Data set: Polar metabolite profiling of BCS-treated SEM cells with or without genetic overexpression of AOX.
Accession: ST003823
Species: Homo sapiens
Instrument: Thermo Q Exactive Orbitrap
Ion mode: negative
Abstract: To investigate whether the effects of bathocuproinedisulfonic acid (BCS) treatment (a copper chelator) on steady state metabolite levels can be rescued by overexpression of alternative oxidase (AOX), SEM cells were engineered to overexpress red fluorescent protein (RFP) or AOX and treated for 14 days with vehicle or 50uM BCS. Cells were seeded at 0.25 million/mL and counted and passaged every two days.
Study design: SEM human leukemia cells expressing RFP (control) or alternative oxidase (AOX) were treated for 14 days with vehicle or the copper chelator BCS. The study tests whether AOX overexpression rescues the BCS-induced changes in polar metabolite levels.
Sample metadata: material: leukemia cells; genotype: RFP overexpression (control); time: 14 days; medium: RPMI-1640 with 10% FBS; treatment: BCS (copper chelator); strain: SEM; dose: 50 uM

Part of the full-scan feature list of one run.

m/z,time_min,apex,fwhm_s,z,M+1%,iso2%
383.065,8.19,1.9e5,22,-,-,-
271.067,8.19,1.9e5,4,-,-,-
431.058,8.19,9.8e4,7,-,-,-
435.055,8.19,9.0e4,10,-,-,-
340.077,8.19,7.4e4,6,-,-,-
369.068,8.19,6.8e4,9,-,-,-
112.999,8.19,5.9e4,17,-,-,-
325.058,8.19,5.9e4,10,-,-,-
352.056,8.22,1.9e5,9,-,-,-
313.023,8.22,1.7e5,6,-,-,-
326.073,8.22,1.2e5,4,-,-,-
342.980,8.22,1.2e5,12,-,-,-
189.040,8.22,1.2e5,6,-,-,-
202.072,8.22,1.1e5,7,-,-,-
166.015,8.22,1.1e5,53,-,-,-
437.071,8.22,1.1e5,10,-,-,-
351.056,8.22,8.6e4,9,-,-,-
585.024,8.22,8.2e4,4,-,-,-
351.073,8.22,7.6e4,10,-,-,-
513.075,8.22,6.9e4,6,-,-,-
593.958,8.22,6.2e4,4,-,-,-
567.049,8.24,2.8e5,6,1,26,-
352.070,8.24,1.5e5,13,-,-,-
325.095,8.24,1.1e5,7,-,-,-
491.093,8.24,9.9e4,6,-,-,-
389.066,8.24,8.6e4,6,-,-,-
321.064,8.24,6.5e4,18,-,-,-
117.019,8.24,1.3e6,74,-,-,-
112.988,8.24,1.1e6,7,-,-,-
353.053,8.24,8.9e5,10,1,10,-
229.997,8.24,8.7e5,15,-,-,-
177.040,8.24,5.4e5,13,-,-,-
808.123,8.24,2.7e5,10,-,-,-
589.031,8.24,1.5e5,6,-,-,-
563.042,8.24,1.4e5,7,-,-,-
101.004,8.24,1.4e5,9,-,-,-
185.969,8.24,1.4e5,10,-,-,-
273.073,8.24,1.3e5,3,-,-,-
349.058,8.24,1.3e5,13,-,-,-
319.994,8.24,1.2e5,9,-,-,-
207.015,8.24,1.2e5,6,-,-,-
315.057,8.24,1.2e5,4,-,-,-
178.992,8.24,1.2e5,12,-,-,-
160.842,8.24,1.1e5,12,-,-,-
354.068,8.24,1.0e5,11,-,-,-
238.007,8.24,9.8e4,4,-,-,-
226.905,8.24,9.1e4,4,-,-,-
248.054,8.24,8.7e4,15,-,-,-
638.998,8.24,8.5e4,7,-,-,-
664.985,8.24,6.9e4,7,-,-,-
534.022,8.26,1.1e5,9,-,-,-
403.556,8.26,9.9e4,10,-,-,-
643.005,8.26,7.4e4,9,-,-,-
213.981,8.27,6.3e5,71,-,-,-
239.003,8.27,3.0e5,4,-,-,-
217.048,8.27,2.7e5,10,-,-,-
245.007,8.27,2.6e5,6,-,-,-
73.029,8.27,1.9e5,99,-,-,-
112.012,8.27,1.7e5,15,-,-,-
132.868,8.27,1.3e5,13,-,-,-
243.009,8.27,1.0e5,10,-,-,-
476.027,8.27,9.8e4,7,-,-,-
395.064,8.27,7.8e4,4,-,-,-
320.063,8.27,7.7e4,27,-,-,-
338.973,8.27,7.4e4,10,-,-,-
660.980,8.27,6.5e4,7,-,-,-
556.006,8.27,5.7e4,7,-,-,-
350.054,8.29,2.1e5,10,-,-,-
229.958,8.29,1.1e5,9,-,-,-
247.047,8.29,1.1e5,16,-,-,-
249.025,8.29,1.3e6,12,1,10,1
309.046,8.29,1.0e6,10,1,15,-
281.051,8.29,6.9e5,7,1,11,-
334.058,8.29,6.4e5,9,-,-,-
244.023,8.29,4.3e5,12,-,-,-
124.988,8.29,3.5e5,21,-,-,-
317.032,8.29,2.4e5,13,-,-,-
230.997,8.29,2.1e5,13,-,-,-
343.052,8.29,1.9e5,9,-,-,-
318.064,8.29,1.9e5,6,-,-,-
288.041,8.29,1.3e5,6,-,-,-
458.068,8.29,1.1e5,9,-,-,-
316.036,8.29,9.1e4,9,-,-,-
290.069,8.29,8.6e4,6,-,-,-
291.083,8.29,8.5e4,9,-,-,-
438.967,8.29,8.3e4,4,-,-,-
466.012,8.29,7.9e4,4,-,-,-
512.040,8.29,7.8e4,7,-,-,-
249.991,8.29,7.4e4,3,-,-,-
241.144,8.29,7.1e4,6,-,-,-
344.979,8.29,5.6e4,15,-,-,-
230.986,8.29,5.6e4,4,-,-,-
241.012,8.31,3.1e5,19,-,-,-
334.061,8.31,1.7e5,6,-,-,-
305.032,8.31,1.2e5,9,-,-,-
289.037,8.32,7.1e5,4,-,-,-
118.051,8.32,5.0e5,13,-,-,-
323.043,8.32,4.3e5,6,-,-,-
92.928,8.32,3.3e5,15,-,-,-
351.038,8.32,3.3e5,9,-,-,-
158.993,8.32,2.9e5,13,-,-,-
144.965,8.32,2.6e5,9,-,-,-
178.975,8.32,2.3e5,9,-,-,-
333.062,8.32,2.1e5,6,-,-,-
361.057,8.32,1.5e5,7,-,-,-
350.041,8.32,1.5e5,6,-,-,-
317.015,8.32,1.5e5,7,-,-,-
246.020,8.32,1.3e5,8,-,-,-
86.025,8.32,1.3e5,45,-,-,-
513.024,8.32,1.0e5,9,-,-,-
333.027,8.32,9.9e4,9,-,-,-
356.998,8.32,9.3e4,11,-,-,-
342.044,8.32,8.5e4,15,-,-,-
219.051,8.32,8.2e4,7,-,-,-
319.048,8.32,8.1e4,10,-,-,-
235.170,8.32,8.1e4,4,-,-,-
417.060,8.32,7.5e4,13,-,-,-
221.030,8.32,7.4e4,6,-,-,-
248.077,8.32,6.5e4,7,-,-,-
345.062,8.32,6.3e4,3,-,-,-
365.073,8.32,5.7e4,4,-,-,-
285.955,8.34,6.9e4,7,-,-,-
144.006,8.34,1.1e6,12,-,-,-
182.988,8.34,9.3e5,10,-,-,-
196.986,8.34,6.4e5,9,-,-,-
198.983,8.34,2.5e5,9,-,-,-
94.925,8.34,2.3e5,12,-,-,-
114.019,8.34,2.2e5,33,-,-,-
353.036,8.34,1.1e5,4,-,-,-
357.031,8.34,9.9e4,9,-,-,-
299.022,8.34,9.6e4,6,-,-,-
294.009,8.34,8.2e4,11,-,-,-
364.069,8.34,8.2e4,9,-,-,-
381.081,8.34,8.0e4,12,-,-,-
373.022,8.34,6.6e4,14,-,-,-
548.040,8.34,5.7e4,4,-,-,-
105.019,8.37,1.3e6,15,-,-,-
160.025,8.37,8.1e5,14,-,-,-
382.063,8.37,4.7e5,15,-,-,-
179.056,8.37,2.8e5,12,-,-,-
222.992,8.37,2.3e5,6,-,-,-
214.012,8.37,1.8e5,9,-,-,-
100.040,8.37,1.7e5,15,-,-,-
305.015,8.37,1.6e5,10,-,-,-
152.996,8.37,1.6e5,21,-,-,-
172.025,8.37,1.5e5,11,-,-,-
366.068,8.37,1.4e5,11,-,-,-
275.040,8.37,1.3e5,8,-,-,-
294.993,8.37,1.1e5,34,-,-,-
375.998,8.37,9.2e4,12,-,-,-
86.001,8.37,8.4e4,7,-,-,-
303.035,8.37,7.9e4,6,-,-,-
315.017,8.37,7.8e4,4,-,-,-
421.043,8.37,7.6e4,11,-,-,-
134.865,8.37,7.4e4,8,-,-,-
367.071,8.37,6.6e4,6,-,-,-
360.038,8.37,6.6e4,7,-,-,-
616.088,8.37,6.3e4,12,-,-,-
442.961,8.37,6.2e4,4,-,-,-
390.048,8.39,1.2e6,9,-,-,-
379.033,8.39,9.1e5,9,1,19,40
345.027,8.39,8.0e5,7,1,14,-
390.036,8.39,7.3e5,10,-,-,-
408.059,8.39,5.0e5,14,-,-,-
319.031,8.39,4.1e5,9,-,-,-
389.052,8.39,3.3e5,6,-,-,-
336.057,8.39,3.2e5,7,-,-,-
344.030,8.39,2.5e5,7,-,-,-
403.061,8.39,2.4e5,14,-,-,-
361.022,8.39,2.3e5,6,-,-,-
378.036,8.39,2.3e5,8,-,-,-
246.057,8.39,2.2e5,13,-,-,-
397.043,8.39,1.9e5,9,-,-,-
405.028,8.39,1.1e5,6,-,-,-
346.059,8.39,1.1e5,12,-,-,-
394.043,8.39,1.0e5,4,-,-,-
367.052,8.39,9.6e4,4,-,-,-
338.015,8.39,8.6e4,4,-,-,-
244.046,8.39,7.6e4,14,-,-,-
423.039,8.39,7.1e4,4,-,-,-
407.027,8.39,6.9e4,15,-,-,-
586.992,8.39,6.8e4,8,-,-,-
276.073,8.39,6.8e4,6,-,-,-
344.043,8.39,6.7e4,7,-,-,-
411.047,8.39,6.4e4,9,-,-,-
292.067,8.39,6.4e4,4,-,-,-
441.016,8.39,5.9e4,4,-,-,-
371.047,8.41,3.4e5,9,-,-,-
374.054,8.41,2.3e5,11,1,13,4
137.024,8.42,1.8e5,53,-,-,-
215.033,8.42,1.7e5,14,-,-,-
398.058,8.42,7.6e4,14,-,-,-
617.072,8.42,7.2e4,5,-,-,-
358.039,8.42,6.8e4,9,1,25,-
133.014,8.42,6.8e4,6,-,-,-
409.043,8.44,9.1e5,15,1,16,-
247.994,8.44,2.0e5,12,-,-,-
199.805,8.44,1.9e5,6,-,-,-
161.036,8.44,1.5e5,32,-,-,-
404.044,8.44,1.5e5,9,-,-,-
166.015,8.44,1.3e5,33,-,-,-
405.047,8.44,1.0e5,17,-,-,-
171.030,8.44,8.1e4,11,-,-,-
404.064,8.44,6.4e4,6,-,-,-
406.044,8.47,2.6e5,20,-,-,-
408.046,8.47,2.1e5,18,-,-,-
169.016,8.47,1.6e5,18,-,-,-
407.063,8.47,1.4e5,21,-,-,-
427.053,8.47,1.3e5,21,-,-,-
664.119,8.47,1.0e5,9,-,-,-
392.063,8.47,7.4e4,6,-,-,-
179.020,8.47,7.0e4,21,-,-,-
379.016,8.47,6.7e4,6,-,-,-
207.015,8.47,6.5e4,11,-,-,-
304.067,8.49,2.1e5,12,-,-,-
134.046,8.49,1.0e5,11,-,-,-
142.051,8.49,7.6e4,8,-,-,-
372.971,8.49,7.4e4,15,-,-,-
220.147,8.49,7.4e4,17,-,-,-
399.042,8.49,7.3e4,26,-,-,-
419.988,8.49,7.1e4,20,-,-,-
201.077,8.49,6.9e4,6,-,-,-
423.059,8.49,6.8e4,12,-,-,-
380.051,8.49,6.7e4,6,-,-,-
117.056,8.49,6.5e4,21,-,-,-
390.981,8.49,6.3e4,17,-,-,-
405.059,8.49,5.7e4,9,-,-,-
323.062,8.52,1.6e5,19,-,-,-
226.018,8.52,1.1e5,44,-,-,-
290.088,8.52,9.4e4,11,-,-,-
137.941,8.52,6.2e4,20,-,-,-
343.028,8.52,5.7e4,24,-,-,-
201.981,8.54,2.4e5,29,-,-,-
145.050,8.54,2.3e5,51,-,-,-
185.112,8.54,1.1e5,27,-,-,-
146.025,8.54,9.9e4,27,-,-,-
110.991,8.54,8.6e4,30,-,-,-
294.179,8.54,8.2e4,27,-,-,-
231.051,8.54,7.8e4,12,-,-,-
133.087,8.54,7.5e4,27,-,-,-
302.958,8.54,7.4e4,10,-,-,-
123.902,8.54,7.2e4,15,-,-,-
127.040,8.54,6.4e4,26,-,-,-
246.024,8.54,6.2e4,14,-,-,-
307.988,8.54,6.2e4,9,-,-,-
353.994,8.56,6.2e4,12,-,-,-
154.014,8.57,6.8e5,24,1,7,-
80.965,8.57,6.4e5,35,-,-,-
136.004,8.57,2.4e5,18,-,-,-
93.034,8.57,2.0e5,27,-,-,-
96.977,8.57,1.3e5,30,-,-,-
187.061,8.57,8.3e4,20,-,-,-
250.144,8.57,8.2e4,30,-,-,-
291.160,8.57,7.3e4,18,-,-,-
424.054,8.57,6.7e4,17,-,-,-
122.033,8.57,6.6e4,14,-,-,-
138.002,8.57,6.5e4,24,-,-,-
145.123,8.57,6.0e4,9,-,-,-
90.971,8.57,5.7e4,24,-,-,-
348.057,8.59,1.0e5,24,-,-,-
305.051,8.59,7.9e4,18,-,-,-
546.957,8.59,7.6e4,11,-,-,-
295.885,8.59,7.3e4,29,-,-,-
291.993,8.59,6.0e4,14,-,-,-
118.051,8.59,7.1e5,6,-,-,-
101.061,8.59,3.6e5,29,-,-,-
74.991,8.59,2.1e5,29,-,-,-
106.996,8.59,1.9e5,30,-,-,-
110.025,8.59,1.7e5,32,-,-,-
92.022,8.59,1.2e5,29,-,-,-
163.061,8.59,1.1e5,29,-,-,-
138.986,8.59,1.0e5,29,-,-,-
225.150,8.59,6.8e4,27,-,-,-
111.020,8.59,6.2e4,11,-,-,-
143.108,8.62,9.1e5,36,-,-,-
129.056,8.62,3.0e5,38,-,-,-
254.015,8.62,1.3e5,21,-,-,-
118.041,8.62,1.1e5,30,-,-,-
561.970,8.62,1.1e5,12,1,33,-
171.139,8.64,4.8e5,35,-,-,-
115.040,8.64,3.5e5,32,-,-,-
143.035,8.64,1.7e5,29,-,-,-
201.052,8.64,1.4e5,11,-,-,-
500.125,8.64,1.1e5,12,-,-,-
233.067,8.64,1.0e5,9,-,-,-
241.144,8.64,8.8e4,26,-,-,-
163.113,8.64,7.8e4,16,-,-,-
155.035,8.64,7.6e4,9,-,-,-
74.025,8.64,7.1e4,20,-,-,-
97.029,8.64,5.5e4,14,-,-,-
308.099,8.67,1.3e6,12,1,14,-
115.076,8.67,7.1e5,33,-,-,-
130.051,8.67,6.3e5,5,-,-,-
123.061,8.67,4.5e5,11,-,-,-
211.001,8.67,1.4e5,11,-,-,-
413.075,8.67,1.3e5,10,-,-,-
169.087,8.67,1.3e5,29,-,-,-
151.004,8.67,9.6e4,11,-,-,-
177.040,8.67,7.8e4,15,-,-,-
317.049,8.67,7.0e4,12,-,-,-
99.045,8.67,6.9e4,24,-,-,-
337.022,8.67,6.3e4,8,-,-,-
211.097,8.67,6.0e4,6,-,-,-
125.061,8.67,5.9e4,18,-,-,-
311.062,8.69,7.9e4,10,-,-,-
348.075,8.69,6.7e4,11,-,-,-
129.092,8.69,3.3e5,30,-,-,-
201.113,8.69,1.5e5,29,-,-,-
241.217,8.69,1.5e5,31,-,-,-
375.078,8.69,1.4e5,9,-,-,-
158.127,8.69,1.1e5,29,-,-,-
131.071,8.69,1.0e5,30,-,-,-
361.039,8.69,8.3e4,12,-,-,-
93.001,8.69,6.9e4,26,-,-,-
172.142,8.69,6.8e4,14,-,-,-
173.045,8.69,6.4e4,24,-,-,-
379.049,8.69,6.2e4,10,-,-,-
281.248,8.71,1.1e5,34,-,-,-
383.064,8.72,1.3e6,12,1,14,-
369.085,8.72,9.6e5,6,1,14,3
357.068,8.72,9.4e5,10,1,14,1
364.056,8.72,8.4e5,11,-,-,-
382.080,8.72,5.0e5,9,1,13,-
337.058,8.72,4.2e5,10,1,9,-
395.064,8.72,4.0e5,10,1,13,11
380.065,8.72,3.6e5,12,-,-,-
309.063,8.72,3.2e5,8,-,-,-
382.066,8.72,3.0e5,13,-,-,-
157.087,8.72,2.7e5,32,-,-,-
364.069,8.72,2.5e5,13,-,-,-
368.088,8.72,2.5e5,6,-,-,-
136.040,8.72,2.0e5,30,-,-,-
321.046,8.72,1.8e5,27,-,-,-
371.019,8.72,1.5e5,15,-,-,-
213.186,8.72,1.4e5,27,-,-,-
387.078,8.72,1.3e5,8,-,-,-
197.996,8.72,1.3e5,23,-,-,-
269.014,8.72,1.3e5,12,-,-,-
135.971,8.72,1.2e5,21,-,-,-
226.018,8.72,1.2e5,7,-,-,-
563.949,8.72,1.1e5,15,1,25,-
197.994,8.72,1.1e5,23,-,-,-
215.056,8.72,1.1e5,17,-,-,-
394.067,8.72,1.0e5,9,-,-,-
336.061,8.72,1.0e5,10,-,-,-
199.134,8.72,9.7e4,27,-,-,-
199.097,8.72,9.3e4,29,-,-,-
129.030,8.72,8.0e4,15,-,-,-
242.176,8.72,7.5e4,30,-,-,-
402.014,8.72,7.2e4,10,-,-,-
213.149,8.72,6.9e4,24,-,-,-
129.024,8.72,6.9e4,6,-,-,-
187.022,8.72,6.8e4,9,-,-,-
191.028,8.72,6.7e4,6,-,-,-
353.071,8.72,5.9e4,9,-,-,-
399.023,8.72,5.7e4,9,-,-,-
308.067,8.72,5.5e4,10,-,-,-
199.170,8.74,6.2e5,33,1,14,-
212.002,8.74,5.7e5,10,1,7,-
448.019,8.74,4.1e5,9,1,18,-
239.060,8.74,2.3e5,30,-,-,-
264.160,8.74,1.7e5,32,-,-,-
199.991,8.74,1.2e5,30,-,-,-
178.992,8.74,9.2e4,27,-,-,-
114.056,8.74,9.2e4,27,-,-,-
277.974,8.74,7.9e4,9,-,-,-
148.994,8.74,7.5e4,7,-,-,-
353.090,8.74,7.2e4,14,-,-,-
346.992,8.74,6.9e4,10,-,-,-
299.044,8.74,6.6e4,32,-,-,-
464.991,8.74,6.5e4,30,-,-,-
118.030,8.74,6.3e4,20,-,-,-
135.032,8.74,6.2e4,9,-,-,-
168.984,8.74,6.0e4,14,-,-,-
486.975,8.74,5.8e4,6,-,-,-
113.991,8.74,5.7e4,12,-,-,-
224.028,8.74,5.6e4,7,-,-,-
255.992,8.76,1.0e6,9,-,-,-
430.009,8.76,4.6e5,9,-,-,-
353.054,8.76,3.3e5,13,1,12,-
364.991,8.76,2.7e5,4,1,16,-
379.069,8.76,1.3e5,21,-,-,-
257.981,8.77,4.1e5,3,-,-,-
76.970,8.77,3.2e5,30,-,-,-
138.015,8.77,3.0e5,10,-,-,-
223.028,8.77,2.5e5,33,-,-,-
203.020,8.77,2.3e5,12,-,-,-
137.007,8.77,1.5e5,10,-,-,-
381.084,8.77,1.4e5,10,-,-,-
426.070,8.77,1.3e5,5,-,-,-
121.012,8.77,1.3e5,9,-,-,-
150.002,8.77,1.0e5,26,-,-,-
426.937,8.77,9.9e4,4,-,-,-
108.004,8.77,9.6e4,26,-,-,-
165.002,8.77,9.5e4,7,-,-,-
144.030,8.77,9.1e4,29,-,-,-
512.991,8.77,8.4e4,5,1,14,-
395.047,8.77,8.0e4,9,-,-,-
153.092,8.77,7.3e4,23,-,-,-
446.003,8.77,6.8e4,10,-,-,-
